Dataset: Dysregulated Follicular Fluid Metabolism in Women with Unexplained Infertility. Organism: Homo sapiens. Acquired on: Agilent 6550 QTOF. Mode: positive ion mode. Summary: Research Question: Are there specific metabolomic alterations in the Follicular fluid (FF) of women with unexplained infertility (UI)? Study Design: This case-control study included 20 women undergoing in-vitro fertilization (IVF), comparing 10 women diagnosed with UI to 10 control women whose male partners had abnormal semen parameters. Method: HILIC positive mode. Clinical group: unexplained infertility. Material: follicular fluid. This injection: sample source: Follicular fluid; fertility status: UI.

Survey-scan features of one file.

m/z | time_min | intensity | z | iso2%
566.3636 | 4.80 | 3.1e3 | - | -
516.3025 | 4.80 | 2.8e3 | - | -
437.2879 | 4.80 | 2.7e3 | - | -
602.3257 | 4.80 | 2.7e3 | - | -
462.2690 | 4.80 | 2.6e3 | - | -
377.2231 | 4.80 | 2.6e3 | - | -
716.4075 | 4.80 | 2.5e3 | - | -
661.3615 | 4.80 | 2.3e3 | - | -
639.3852 | 4.80 | 2.2e3 | - | -
588.3457 | 4.80 | 2.1e3 | - | -
376.2381 | 4.80 | 1.9e3 | - | -
493.2775 | 4.85 | 7.8e3 | - | -
576.3118 | 4.85 | 7.8e3 | - | -
550.3791 | 4.85 | 7.5e3 | - | -
160.0739 | 4.85 | 7.0e3 | - | -
228.1797 | 4.85 | 6.8e3 | - | -
570.3505 | 4.85 | 6.2e3 | - | -
212.1840 | 4.85 | 6.0e3 | - | -
574.3328 | 4.85 | 5.3e3 | - | -
623.3891 | 4.85 | 4.9e3 | - | -
503.2970 | 4.85 | 4.7e3 | - | -
436.2518 | 4.85 | 4.5e3 | - | -
132.0791 | 4.85 | 4.2e3 | - | -
232.2108 | 4.85 | 3.8e3 | - | -
553.3606 | 4.85 | 3.5e3 | - | -
621.3743 | 4.85 | 3.4e3 | - | -
407.2375 | 4.85 | 2.7e3 | - | -
638.3969 | 4.85 | 2.1e3 | - | -
586.3084 | 4.93 | 4.0e3 | - | -
606.2992 | 4.93 | 3.0e3 | - | -
665.5769 | 4.93 | 2.5e3 | - | -
517.3054 | 4.93 | 2.4e3 | - | -
478.3235 | 4.99 | 5.9e3 | - | -
504.3125 | 4.99 | 3.0e3 | - | -
507.3311 | 4.99 | 2.4e3 | - | -
339.3700 | 5.04 | 8.1e3 | - | -
482.3522 | 5.04 | 6.3e3 | - | -
112.8945 | 5.04 | 5.8e3 | - | -
342.1673 | 5.04 | 4.0e3 | - | -
503.3261 | 5.04 | 3.3e3 | - | -
550.3323 | 5.12 | 8.4e3 | - | -
633.3682 | 5.12 | 6.5e3 | - | -
208.9785 | 5.12 | 5.7e3 | - | -
440.1279 | 5.12 | 4.8e3 | - | -
603.5179 | 5.12 | 4.6e3 | 1 | -
114.8914 | 5.12 | 3.8e3 | - | -
704.4029 | 5.12 | 3.8e3 | - | -
702.4103 | 5.12 | 3.6e3 | - | -
678.4250 | 5.12 | 3.5e3 | - | -
763.4224 | 5.12 | 2.9e3 | - | -
274.8704 | 5.12 | 2.7e3 | - | -
433.2773 | 5.12 | 2.7e3 | - | -
284.1452 | 5.12 | 2.4e3 | - | -
340.2780 | 5.12 | 2.3e3 | - | -
521.2501 | 5.20 | 8.4e3 | 1 | -
463.3015 | 5.20 | 8.3e3 | 1 | -
564.2927 | 5.20 | 8.2e3 | - | -
575.4873 | 5.20 | 6.9e3 | - | -
285.2366 | 5.20 | 5.8e3 | - | -
635.3297 | 5.20 | 5.4e3 | - | -
664.4107 | 5.20 | 5.1e3 | - | -
692.3880 | 5.20 | 4.4e3 | - | -
380.1842 | 5.20 | 4.4e3 | - | -
493.3105 | 5.20 | 4.3e3 | - | -
690.4235 | 5.20 | 4.1e3 | - | -
578.3126 | 5.20 | 4.0e3 | - | -
678.3722 | 5.20 | 3.9e3 | - | -
649.3463 | 5.20 | 3.9e3 | - | -
122.9229 | 5.20 | 3.7e3 | - | -
620.3546 | 5.20 | 3.7e3 | - | -
370.2372 | 5.20 | 3.5e3 | - | -
577.3124 | 5.20 | 3.0e3 | - | -
398.2264 | 5.20 | 2.8e3 | - | -
256.1512 | 5.20 | 2.8e3 | - | -
735.4481 | 5.20 | 2.5e3 | - | -
332.2061 | 5.20 | 2.4e3 | - | -
489.2805 | 5.26 | 8.4e3 | - | -
349.0798 | 5.26 | 7.2e3 | - | -
214.2005 | 5.26 | 6.1e3 | - | -
327.1901 | 5.26 | 4.9e3 | - | -
295.2189 | 5.26 | 3.1e3 | - | -
356.2730 | 5.26 | 2.9e3 | - | -
282.1871 | 5.26 | 2.8e3 | - | -
436.2884 | 5.26 | 2.7e3 | - | -
360.2346 | 5.26 | 2.6e3 | - | -
761.4517 | 5.26 | 2.3e3 | - | -
579.3610 | 5.33 | 8.4e3 | 1 | -
648.4143 | 5.33 | 7.7e3 | 1 | -
326.2625 | 5.33 | 7.2e3 | - | -
532.3229 | 5.33 | 7.1e3 | - | -
595.3888 | 5.33 | 6.9e3 | 1 | -
705.4372 | 5.33 | 6.2e3 | - | -
719.4513 | 5.33 | 6.2e3 | 1 | 54
617.3737 | 5.33 | 5.4e3 | - | -
441.2762 | 5.33 | 5.3e3 | - | -
567.3609 | 5.33 | 5.1e3 | - | -
707.4523 | 5.33 | 5.1e3 | 1 | -
650.3973 | 5.33 | 5.1e3 | - | -
747.4464 | 5.33 | 4.9e3 | - | -
693.4382 | 5.33 | 4.8e3 | - | -
701.4053 | 5.33 | 4.5e3 | - | -
690.3868 | 5.33 | 4.0e3 | - | -
212.8490 | 5.33 | 3.8e3 | - | -
454.2861 | 5.33 | 3.8e3 | - | -
650.4280 | 5.33 | 3.8e3 | - | -
489.3130 | 5.33 | 3.8e3 | - | -
537.3325 | 5.33 | 3.6e3 | - | -
631.3538 | 5.33 | 3.6e3 | - | -
778.4888 | 5.33 | 3.3e3 | - | -
737.4662 | 5.33 | 3.2e3 | - | -
748.4693 | 5.33 | 3.2e3 | - | -
432.2669 | 5.33 | 3.1e3 | - | -
459.3000 | 5.33 | 3.0e3 | - | -
396.7599 | 5.33 | 2.8e3 | - | -
381.7516 | 5.33 | 2.8e3 | - | -
573.3488 | 5.33 | 2.7e3 | - | -
398.7580 | 5.33 | 2.7e3 | - | -
764.4808 | 5.33 | 2.6e3 | - | -
749.4091 | 5.33 | 2.5e3 | - | -
861.5246 | 5.33 | 2.4e3 | - | -
253.1632 | 5.33 | 2.3e3 | - | -
676.4097 | 5.39 | 8.7e3 | - | -
563.3602 | 5.39 | 8.1e3 | - | -
634.3978 | 5.39 | 8.0e3 | 1 | -
603.3585 | 5.39 | 7.9e3 | 1 | -
283.2201 | 5.39 | 6.9e3 | - | -
636.4135 | 5.39 | 6.6e3 | 1 | -
538.3354 | 5.39 | 6.6e3 | - | -
622.3980 | 5.39 | 6.4e3 | - | -
577.3704 | 5.39 | 6.4e3 | 1 | -
551.3576 | 5.39 | 6.3e3 | - | -
733.4295 | 5.39 | 5.3e3 | - | -
509.3192 | 5.39 | 5.3e3 | - | -
666.4266 | 5.39 | 5.1e3 | - | -
674.3967 | 5.39 | 4.8e3 | - | -
190.2005 | 5.39 | 4.6e3 | - | -
646.3986 | 5.39 | 4.6e3 | - | -
411.2733 | 5.39 | 4.6e3 | - | -
397.2977 | 5.39 | 4.6e3 | - | -
677.4258 | 5.39 | 4.4e3 | - | -
506.3419 | 5.39 | 4.3e3 | - | -
523.3398 | 5.39 | 4.3e3 | - | -
688.4099 | 5.39 | 4.2e3 | - | -
575.3605 | 5.39 | 4.2e3 | - | -
554.3473 | 5.39 | 4.1e3 | - | -
691.4491 | 5.39 | 4.0e3 | - | -
389.7519 | 5.39 | 3.9e3 | - | -
790.4877 | 5.39 | 3.8e3 | - | -
564.3509 | 5.39 | 3.8e3 | - | -
762.4888 | 5.39 | 3.6e3 | - | -
733.4624 | 5.39 | 3.6e3 | - | -
717.4375 | 5.39 | 3.6e3 | - | -
668.4294 | 5.39 | 3.6e3 | - | -
513.3474 | 5.39 | 3.6e3 | - | -
660.4122 | 5.39 | 3.6e3 | - | -
731.4506 | 5.39 | 3.3e3 | - | -
475.3026 | 5.39 | 3.2e3 | - | -
665.4238 | 5.39 | 3.2e3 | - | -
440.3399 | 5.39 | 3.0e3 | - | -
566.3633 | 5.39 | 3.0e3 | - | -
750.4882 | 5.39 | 3.0e3 | - | -
780.5042 | 5.39 | 2.9e3 | - | -
439.2924 | 5.39 | 2.9e3 | - | -
368.2706 | 5.39 | 2.8e3 | - | -
694.4315 | 5.39 | 2.7e3 | - | -
447.7968 | 5.39 | 2.7e3 | - | -
796.5061 | 5.39 | 2.6e3 | - | -
736.4712 | 5.39 | 2.6e3 | - | -
802.4885 | 5.39 | 2.6e3 | - | -
511.3738 | 5.39 | 2.6e3 | - | -
833.5281 | 5.39 | 2.5e3 | - | -
653.4275 | 5.39 | 2.5e3 | - | -
680.4345 | 5.39 | 2.5e3 | - | -
411.3135 | 5.39 | 2.4e3 | - | -
667.4398 | 5.39 | 2.4e3 | - | -
339.2102 | 5.39 | 2.3e3 | - | -
129.1372 | 5.48 | 8.5e3 | - | -
354.2532 | 5.48 | 7.8e3 | - | -
425.2860 | 5.48 | 7.3e3 | - | -
510.3362 | 5.48 | 7.1e3 | - | -
196.8753 | 5.48 | 6.3e3 | - | -
565.3752 | 5.48 | 6.3e3 | - | -
451.3000 | 5.48 | 6.1e3 | - | -
437.2851 | 5.48 | 6.1e3 | - | -
470.3446 | 5.48 | 5.6e3 | - | -
610.3991 | 5.48 | 5.1e3 | - | -
638.4243 | 5.48 | 4.8e3 | - | -
355.2389 | 5.48 | 4.8e3 | - | -
130.1330 | 5.48 | 4.5e3 | - | -
369.3033 | 5.48 | 4.2e3 | - | -
399.3144 | 5.48 | 4.2e3 | - | -
470.3137 | 5.48 | 4.1e3 | - | -
438.2796 | 5.48 | 3.6e3 | - | -
356.2335 | 5.48 | 3.6e3 | - | -
318.7126 | 5.48 | 3.5e3 | - | -
620.4200 | 5.48 | 3.5e3 | - | -
390.7589 | 5.48 | 3.5e3 | - | -
681.4413 | 5.48 | 3.4e3 | - | -
511.3334 | 5.48 | 3.3e3 | - | -
768.5049 | 5.48 | 3.3e3 | - | -
418.2746 | 5.48 | 3.0e3 | - | -
682.4289 | 5.48 | 3.0e3 | - | -
419.2756 | 5.48 | 2.9e3 | - | -
782.4946 | 5.48 | 2.8e3 | - | -
485.3035 | 5.48 | 2.8e3 | - | -
525.3482 | 5.48 | 2.8e3 | - | -
476.3049 | 5.48 | 2.7e3 | - | -
348.2312 | 5.48 | 2.7e3 | - | -
361.2371 | 5.48 | 2.7e3 | - | -
723.4652 | 5.48 | 2.6e3 | - | -
739.4743 | 5.48 | 2.6e3 | - | -
446.7906 | 5.48 | 2.6e3 | - | -
445.2863 | 5.48 | 2.6e3 | - | -
517.3345 | 5.48 | 2.5e3 | - | -
320.7105 | 5.48 | 2.5e3 | - | -
391.7561 | 5.48 | 2.5e3 | - | -
423.2703 | 5.48 | 2.5e3 | - | -
293.2404 | 5.48 | 2.3e3 | - | -
362.2379 | 5.48 | 2.2e3 | - | -
581.3750 | 5.54 | 8.0e3 | 1 | -
541.3733 | 5.54 | 7.6e3 | - | -
683.4531 | 5.54 | 7.2e3 | - | -
597.3714 | 5.54 | 7.0e3 | 1 | -
695.4530 | 5.54 | 6.9e3 | - | -
553.3714 | 5.54 | 6.7e3 | - | -
304.2805 | 5.54 | 6.3e3 | - | -
499.3394 | 5.54 | 6.3e3 | - | -
342.2570 | 5.54 | 6.1e3 | - | -
539.3594 | 5.54 | 5.8e3 | - | -
328.2787 | 5.54 | 5.7e3 | - | -
624.4124 | 5.54 | 5.6e3 | - | -
626.4265 | 5.54 | 5.6e3 | - | -
725.4647 | 5.54 | 5.4e3 | 1 | -
711.4525 | 5.54 | 5.4e3 | - | -
709.4667 | 5.54 | 5.3e3 | 1 | -
697.4673 | 5.54 | 5.2e3 | - | -
233.2425 | 5.54 | 5.2e3 | - | -
484.3040 | 5.54 | 5.1e3 | - | -
652.4122 | 5.54 | 5.1e3 | - | -
597.4007 | 5.54 | 4.8e3 | - | -
347.3207 | 5.54 | 4.3e3 | - | -
453.3148 | 5.54 | 4.2e3 | - | -
375.3154 | 5.54 | 4.1e3 | - | -
289.2314 | 5.54 | 3.9e3 | - | -
567.3925 | 5.54 | 3.6e3 | - | -
754.4911 | 5.54 | 3.5e3 | - | -
357.3045 | 5.54 | 3.2e3 | - | -
307.1656 | 5.54 | 3.1e3 | - | -
309.1803 | 5.54 | 3.1e3 | - | -
276.2842 | 5.54 | 3.1e3 | - | -
257.2447 | 5.54 | 3.0e3 | - | -
349.2375 | 5.54 | 3.0e3 | - | -
513.3874 | 5.54 | 2.9e3 | - | -
417.2706 | 5.54 | 2.8e3 | - | -
142.9996 | 5.54 | 2.8e3 | - | -
371.3203 | 5.54 | 2.7e3 | - | -
441.7952 | 5.54 | 2.6e3 | - | -
442.3563 | 5.54 | 2.5e3 | - | -
238.1085 | 5.54 | 2.5e3 | - | -
298.2678 | 5.54 | 2.5e3 | - | -
455.7973 | 5.54 | 2.5e3 | - | -
111.0894 | 5.54 | 2.4e3 | - | -
375.7518 | 5.54 | 2.4e3 | - | -
399.2680 | 5.54 | 2.4e3 | - | -
340.2330 | 5.54 | 2.4e3 | - | -
738.4831 | 5.54 | 2.4e3 | - | -
432.7874 | 5.54 | 2.4e3 | - | -
403.2675 | 5.54 | 2.3e3 | - | -
462.2926 | 5.54 | 2.3e3 | - | -
488.3090 | 5.54 | 2.1e3 | - | -
454.7981 | 5.54 | 2.1e3 | - | -
265.1188 | 5.61 | 8.6e3 | - | -
180.9015 | 5.61 | 7.8e3 | - | -
218.1959 | 5.61 | 7.7e3 | - | -
319.1628 | 5.61 | 7.4e3 | - | -
243.2267 | 5.61 | 6.7e3 | - | -
332.2733 | 5.61 | 5.5e3 | - | -
261.2370 | 5.61 | 5.5e3 | - | -
324.1934 | 5.61 | 4.4e3 | - | -
116.0695 | 5.61 | 3.6e3 | - | -
424.2622 | 5.61 | 3.5e3 | - | -
115.1218 | 5.61 | 3.3e3 | - | -
384.7573 | 5.61 | 3.2e3 | - | -
327.7179 | 5.61 | 3.1e3 | - | -
273.2371 | 5.61 | 3.0e3 | - | -
283.1920 | 5.61 | 2.9e3 | - | -
405.2688 | 5.61 | 2.9e3 | - | -
278.0425 | 5.61 | 2.9e3 | - | -
404.2666 | 5.61 | 2.7e3 | - | -
377.7513 | 5.61 | 2.6e3 | - | -
474.3067 | 5.61 | 2.3e3 | - | -
388.2552 | 5.61 | 2.2e3 | - | -
348.1909 | 5.61 | 2.2e3 | - | -
212.0926 | 5.67 | 8.8e3 | - | -
224.1289 | 5.67 | 6.8e3 | - | -
114.1009 | 5.67 | 6.7e3 | - | -
204.0663 | 5.67 | 3.9e3 | - | -
175.0883 | 5.67 | 3.1e3 | - | -
295.1299 | 5.67 | 2.5e3 | - | -
250.0768 | 5.67 | 2.2e3 | - | -
271.0990 | 5.67 | 2.2e3 | - | -
102.0902 | 5.77 | 3.4e3 | - | -
419.2712 | 5.82 | 5.7e3 | - | -
132.1007 | 5.82 | 5.1e3 | - | -
346.2282 | 5.82 | 4.1e3 | - | -
291.1344 | 5.82 | 4.1e3 | - | -
300.8557 | 5.82 | 2.0e3 | - | -
423.2242 | 5.90 | 7.8e3 | - | -
207.1833 | 5.90 | 6.8e3 | - | -
332.1604 | 5.90 | 6.2e3 | - | -
142.9464 | 5.90 | 5.2e3 | - | -
437.2397 | 5.90 | 3.1e3 | - | -
363.1607 | 5.96 | 7.6e3 | - | -
413.2664 | 5.96 | 4.1e3 | - | -
451.2146 | 5.96 | 3.9e3 | - | -
334.1088 | 6.03 | 2.2e3 | - | -
358.1080 | 6.03 | 2.1e3 | - | -
536.3334 | 6.09 | 2.5e3 | - | -
294.9361 | 6.20 | 5.2e3 | - | -
201.0999 | 6.26 | 6.2e3 | - | -
132.9854 | 6.35 | 7.9e3 | - | -
534.3375 | 6.35 | 7.4e3 | - | -
254.8967 | 6.35 | 5.7e3 | - | -
322.8834 | 6.35 | 5.6e3 | - | -
526.8433 | 6.35 | 5.5e3 | - | -
594.8334 | 6.35 | 4.2e3 | - | -
485.3012 | 6.35 | 3.1e3 | - | -
556.8546 | 6.35 | 3.0e3 | - | -
255.2248 | 6.42 | 8.7e3 | - | -
468.3305 | 6.42 | 8.4e3 | - | -
357.3046 | 6.42 | 8.2e3 | - | -
286.2685 | 6.42 | 8.1e3 | - | -
512.3563 | 6.42 | 7.8e3 | - | -
511.3705 | 6.42 | 7.5e3 | - | -
791.5178 | 6.42 | 7.3e3 | - | -
626.4323 | 6.42 | 7.0e3 | - | -
412.3447 | 6.42 | 6.9e3 | - | -
553.3780 | 6.42 | 6.8e3 | - | -
819.5149 | 6.42 | 6.5e3 | - | -
480.3241 | 6.42 | 6.5e3 | - | -
425.2912 | 6.42 | 6.4e3 | - | -
483.3809 | 6.42 | 6.4e3 | - | -
261.2371 | 6.42 | 6.4e3 | - | -
648.4133 | 6.42 | 6.4e3 | - | -
298.2670 | 6.42 | 6.1e3 | - | -
510.3384 | 6.42 | 6.0e3 | - | -
212.1832 | 6.42 | 6.0e3 | - | -
776.4738 | 6.42 | 5.9e3 | - | -
581.3761 | 6.42 | 5.9e3 | - | -
451.3001 | 6.42 | 5.8e3 | - | -
437.2874 | 6.42 | 5.8e3 | - | -
551.3622 | 6.42 | 5.6e3 | - | -
508.3229 | 6.42 | 5.6e3 | - | -
691.4521 | 6.42 | 5.4e3 | - | -
453.3054 | 6.42 | 5.3e3 | - | -
464.2987 | 6.42 | 4.9e3 | - | -
526.4236 | 6.42 | 4.9e3 | - | -
554.4152 | 6.42 | 4.8e3 | - | -
328.2779 | 6.42 | 4.7e3 | - | -
762.4905 | 6.42 | 4.6e3 | - | -
460.3096 | 6.42 | 4.4e3 | - | -
734.4975 | 6.42 | 4.4e3 | - | -
575.3631 | 6.42 | 4.4e3 | - | -
689.4388 | 6.42 | 4.1e3 | - | -
442.3080 | 6.42 | 3.9e3 | - | -
622.4016 | 6.42 | 3.6e3 | - | -
495.8294 | 6.42 | 3.6e3 | - | -
674.3959 | 6.42 | 3.4e3 | - | -
532.3216 | 6.42 | 3.2e3 | - | -
610.4117 | 6.42 | 3.0e3 | - | -
653.4417 | 6.42 | 3.0e3 | - | -
640.4124 | 6.49 | 8.3e3 | - | -
190.2003 | 6.49 | 8.1e3 | - | -
142.9463 | 6.49 | 6.9e3 | - | -
467.2991 | 6.49 | 6.7e3 | - | -
271.2213 | 6.49 | 6.6e3 | - | -
306.8663 | 6.49 | 3.5e3 | - | -
394.2453 | 6.55 | 8.7e3 | - | -
213.1691 | 6.55 | 6.1e3 | - | -
297.2361 | 6.55 | 6.1e3 | - | -
469.3179 | 6.55 | 5.1e3 | - | -
285.2365 | 6.55 | 5.1e3 | - | -
221.0193 | 6.55 | 4.6e3 | - | -
342.2565 | 6.55 | 4.6e3 | - | -
368.2718 | 6.55 | 4.6e3 | - | -
243.1617 | 6.55 | 3.1e3 | - | -
256.1740 | 6.61 | 8.8e3 | - | -
128.1168 | 6.61 | 8.3e3 | - | -
560.3137 | 6.61 | 8.2e3 | - | -
402.1635 | 6.61 | 7.7e3 | - | -
130.0850 | 6.61 | 7.6e3 | - | -
142.1322 | 6.61 | 7.5e3 | - | -
313.2314 | 6.61 | 7.5e3 | - | -
299.2154 | 6.61 | 7.4e3 | - | -
563.2804 | 6.61 | 7.2e3 | - | -
296.1676 | 6.61 | 7.1e3 | - | -
254.1946 | 6.61 | 7.0e3 | - | -
420.2612 | 6.61 | 6.9e3 | - | -
280.1705 | 6.61 | 6.8e3 | - | -
325.2300 | 6.61 | 6.7e3 | - | -
